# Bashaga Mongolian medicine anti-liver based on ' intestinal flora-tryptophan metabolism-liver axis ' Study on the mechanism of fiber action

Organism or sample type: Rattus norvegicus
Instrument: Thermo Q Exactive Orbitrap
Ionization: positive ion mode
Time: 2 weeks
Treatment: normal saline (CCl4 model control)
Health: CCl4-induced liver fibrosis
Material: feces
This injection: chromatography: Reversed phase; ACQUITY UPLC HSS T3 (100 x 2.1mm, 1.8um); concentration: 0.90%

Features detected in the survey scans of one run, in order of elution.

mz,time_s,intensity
195.175,436,8.0e5
501.302,436,7.6e5
135.117,436,7.4e5
233.190,436,7.4e5
177.164,436,6.8e5
215.180,436,6.8e5
665.459,436,6.2e5
161.133,436,5.8e5
193.159,436,5.8e5
249.185,436,5.7e5
175.148,436,5.5e5
291.232,436,4.9e5
159.117,436,4.6e5
498.395,436,4.5e5
147.117,436,4.4e5
231.175,436,4.3e5
411.362,436,4.3e5
121.102,436,4.2e5
187.148,436,4.2e5
498.257,436,4.0e5
403.246,436,3.9e5
145.101,436,3.7e5
173.133,436,3.6e5
217.195,436,3.6e5
191.180,436,3.3e5
485.325,436,3.2e5
139.112,436,3.2e5
273.221,436,2.9e5
289.216,436,2.8e5
513.356,436,2.8e5
497.361,436,2.3e5
299.237,436,2.3e5
677.371,436,2.2e5
663.444,436,2.2e5
259.206,436,2.2e5
251.201,436,2.1e5
690.404,436,2.0e5
267.137,438,9.1e5
282.279,438,8.2e5
113.572,438,8.1e5
296.637,438,7.0e5
275.123,438,6.6e5
205.159,438,5.9e5
551.240,438,4.8e5
133.101,438,4.7e5
119.086,438,4.5e5
510.213,438,4.0e5
112.520,438,3.4e5
649.376,438,2.4e5
497.324,438,2.2e5
683.507,440,2.1e6
295.227,440,1.5e6
333.204,440,1.3e6
275.201,440,5.9e5
661.525,440,5.7e5
197.154,440,4.8e5
890.495,440,4.4e5
746.490,440,4.4e5
601.312,440,3.4e5
195.994,440,3.1e5
465.298,440,2.5e5
445.332,440,2.1e5
297.634,440,2.1e5
130.154,440,1.9e5
632.362,440,1.6e5
304.300,440,1.4e5
371.259,442,3.8e5
407.295,442,3.4e5
425.306,442,3.3e5
315.194,442,2.0e5
336.238,442,1.6e5
728.406,444,6.1e5
291.196,444,4.5e5
309.206,444,3.5e5
663.357,444,3.1e5
153.128,444,2.9e5
389.305,444,2.5e5
452.323,444,2.2e5
910.051,444,1.8e5
370.189,447,7.5e5
310.238,447,6.4e5
417.337,447,5.7e5
385.347,447,4.4e5
368.188,447,4.3e5
296.146,447,4.2e5
181.159,447,3.4e5
546.356,447,3.1e5
372.185,447,2.6e5
641.402,447,2.3e5
201.235,447,1.9e5
661.406,447,1.7e5
733.361,447,1.5e5
461.326,447,1.4e5
349.235,449,1.8e6
309.243,449,9.1e5
200.228,449,4.4e5
491.275,449,3.3e5
327.253,449,2.8e5
130.154,449,1.9e5
443.353,451,1.1e6
